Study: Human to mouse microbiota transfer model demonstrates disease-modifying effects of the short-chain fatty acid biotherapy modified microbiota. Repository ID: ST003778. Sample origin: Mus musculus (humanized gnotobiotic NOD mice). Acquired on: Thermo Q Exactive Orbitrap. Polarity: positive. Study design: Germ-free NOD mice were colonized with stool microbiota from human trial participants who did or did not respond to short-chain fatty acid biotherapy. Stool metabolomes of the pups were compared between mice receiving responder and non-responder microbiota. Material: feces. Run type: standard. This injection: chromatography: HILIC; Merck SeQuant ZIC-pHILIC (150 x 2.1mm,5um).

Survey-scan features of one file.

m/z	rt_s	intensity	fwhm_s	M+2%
313.1762	719	1.5e5	33	-
193.1344	719	1.2e5	12	-
148.0396	719	1.2e5	24	-
176.0920	719	1.1e5	14	-
170.1291	719	1.1e5	18	-
179.1073	719	1.0e5	28	-
317.1722	719	9.3e4	11	-
189.0165	720	4.5e5	20	-
212.1233	720	4.1e5	11	-
89.1074	720	1.2e5	37	-
208.9391	720	1.2e5	28	-
156.0657	720	1.0e5	9	-
174.0766	721	1.9e5	26	-
307.2133	721	1.3e5	18	-
203.1073	721	1.1e5	24	-
126.0551	721	9.7e4	6	-
392.2877	722	1.8e5	18	-
173.0807	722	1.4e5	16	-
132.0658	723	1.9e5	23	-
414.8511	723	1.5e5	30	-
171.1021	723	1.2e5	8	-
193.0959	723	1.1e5	34	-
210.1125	723	1.0e5	17	-
132.1023	724	5.9e5	5	-
195.1221	724	5.7e5	230	-
193.9884	724	4.2e5	6	-
128.0821	724	3.2e5	4	-
204.1237	724	3.1e5	4	-
100.0395	724	2.9e5	6	-
156.1022	724	2.1e5	26	-
151.0969	724	1.9e5	23	-
129.0661	724	1.7e5	7	-
246.1339	724	1.6e5	35	-
145.0727	724	1.4e5	8	-
187.1448	724	1.4e5	35	-
127.0868	724	1.4e5	21	-
111.0555	724	1.3e5	36	-
172.1701	724	1.2e5	10	-
239.1496	724	1.2e5	33	-
249.1578	724	1.1e5	39	-
137.0711	724	9.4e4	15	-
92.0426	724	9.0e4	7	-
125.0713	724	9.0e4	5	-
227.0868	725	5.8e5	12	-
296.0519	725	1.6e5	44	-
120.9725	725	9.2e4	9	-
106.0865	725	9.0e4	9	-
212.1395	726	1.3e5	14	-
157.0976	726	1.2e5	16	-
215.1037	726	1.2e5	9	-
158.0969	726	1.1e5	10	-
205.1053	727	1.7e5	15	-
168.0668	727	1.6e5	10	-
418.8492	727	1.6e5	18	-
203.9564	727	1.5e5	44	-
134.0604	727	1.4e5	34	-
184.1453	727	1.1e5	15	-
212.1169	728	5.7e5	136	-
226.0317	728	1.5e5	11	-
212.1294	728	5.3e5	26	-
212.1760	728	1.8e5	29	-
165.0549	728	1.7e5	46	-
679.5722	728	1.1e5	27	-
621.8567	728	1.0e5	8	-
188.1035	729	3.3e5	17	-
228.1233	729	1.3e5	30	-
237.1965	729	1.2e5	9	-
132.9651	729	1.1e5	10	-
225.1965	730	1.2e5	9	-
204.0499	731	2.8e5	19	-
738.8128	731	1.5e5	7	-
452.3562	731	1.5e5	24	-
968.7771	731	1.3e5	16	-
777.7988	731	1.0e5	11	-
442.9023	732	1.4e5	36	-
134.0814	733	2.5e5	16	-
195.1022	733	2.0e5	144	-
238.1442	733	1.3e5	44	-
262.1442	733	1.3e5	12	-
130.0867	734	1.9e5	26	-
373.2586	734	1.6e5	15	-
946.7938	734	1.6e5	7	-
166.9753	734	1.3e5	35	-
292.9090	734	9.9e4	9	-
129.0660	734	9.3e4	10	-
179.1267	735	1.7e5	9	-
679.4520	735	1.6e5	18	-
342.2659	735	1.5e5	42	-
174.1128	735	1.3e5	21	-
226.9370	735	1.3e5	9	-
526.8844	736	5.3e5	206	-
414.8508	737	1.4e5	23	-
133.1338	737	1.2e5	14	-
177.1280	738	2.5e5	77	-
405.1784	739	2.8e5	19	-
171.1208	739	1.3e5	11	-
102.1279	740	5.8e5	101	-
548.8664	740	4.6e5	71	-
702.4965	740	1.5e5	10	-
210.1500	740	1.0e5	10	-
171.1860	741	1.7e5	41	-
212.1121	742	4.7e5	13	-
222.1494	742	3.0e5	36	-
570.8480	742	2.8e5	39	-
229.1815	742	1.8e5	55	-
278.2123	742	1.7e5	52	-
129.9572	742	1.7e5	93	-
340.3146	742	1.4e5	6	-
685.8292	742	1.2e5	7	-
212.0624	743	3.6e5	9	-
654.8297	743	2.8e5	12	-
800.8124	743	2.8e5	24	-
184.9207	743	1.9e5	42	-
172.0974	743	1.4e5	13	-
212.0150	744	1.3e5	11	-
440.8304	745	3.0e5	36	-
343.1545	745	1.4e5	8	-
332.8692	745	1.3e5	17	-
86.0601	746	1.9e5	15	-
220.1338	746	1.7e5	7	-
372.2497	746	1.3e5	8	-
118.0500	746	1.2e5	9	-
200.2016	746	3.0e5	74	-
174.0391	746	2.0e5	12	-
138.0554	746	1.8e5	17	-
144.0567	747	2.5e5	7	-
157.1701	747	1.8e5	23	-
192.0507	748	5.5e5	22	-
884.7947	748	2.0e5	16	-
157.0287	748	1.1e5	28	-
274.9358	749	1.5e5	64	-
85.0640	749	1.5e5	346	-
152.0569	750	2.4e5	19	-
276.1446	750	2.0e5	9	-
161.0854	751	3.2e5	14	-
86.0966	751	1.6e5	25	-
213.1236	751	1.6e5	6	-
165.0653	752	3.3e5	18	-
168.0881	752	3.2e5	23	-
134.0604	752	1.6e5	11	-
413.7920	752	1.3e5	7	-
158.0815	753	1.6e5	9	-
340.2169	754	3.3e5	20	-
383.1295	754	2.1e5	39	-
280.0639	754	1.7e5	8	-
136.9502	754	1.5e5	32	-
210.0614	756	3.0e5	20	-
325.0728	756	1.8e5	4	-
179.0810	756	1.8e5	7	-
546.7956	757	2.4e5	32	-
240.1425	757	1.9e5	12	-
373.2076	757	1.8e5	8	-
347.0348	758	5.3e5	10	-
485.1539	758	3.8e5	8	-
277.1801	758	2.4e5	29	-
156.1022	758	1.9e5	7	-
116.0494	758	1.1e5	8	-
694.8485	759	2.7e5	67	-
778.8317	759	2.1e5	39	-
194.1037	759	2.0e5	12	-
92.0427	759	1.9e5	31	-
716.8302	760	3.5e5	69	-
88.0757	760	3.1e5	57	-
292.8767	760	3.1e5	87	-
424.8651	761	3.1e5	70	-
800.8133	761	3.1e5	9	-
358.9186	761	2.4e5	101	-
105.0742	761	1.5e5	15	-
380.8753	762	4.6e5	78	-
144.0384	762	5.5e5	18	-
170.1009	762	3.1e5	100	-
226.9049	762	2.7e5	46	-
162.0225	762	2.6e5	15	-
476.3296	762	2.5e5	5	-
161.0536	762	2.1e5	5	-
95.0606	762	1.5e5	7	-
632.8478	763	5.0e5	26	-
212.0574	763	3.3e5	20	-
234.1340	763	2.3e5	31	-
231.1455	764	4.6e5	17	-
209.1652	764	2.0e5	7	-
402.8830	765	4.8e5	37	-
373.1981	766	3.2e5	80	-
694.8478	766	2.3e5	27	-
464.8834	767	4.7e5	102	-
131.1181	768	2.9e5	32	-
121.0650	768	2.0e5	12	-
128.0706	769	2.7e5	45	-
144.1385	769	1.9e5	8	-
144.1291	770	5.7e5	33	-
143.0820	770	2.8e5	13	-
100.1122	770	2.8e5	74	-
91.0542	770	2.5e5	69	-
278.2124	770	2.5e5	6	-
160.1083	771	4.0e5	14	-
800.8132	771	3.6e5	6	-
160.0972	771	1.9e5	6	-
186.9447	771	1.6e5	9	-
161.0892	772	4.3e5	12	-
212.0680	772	3.4e5	33	-
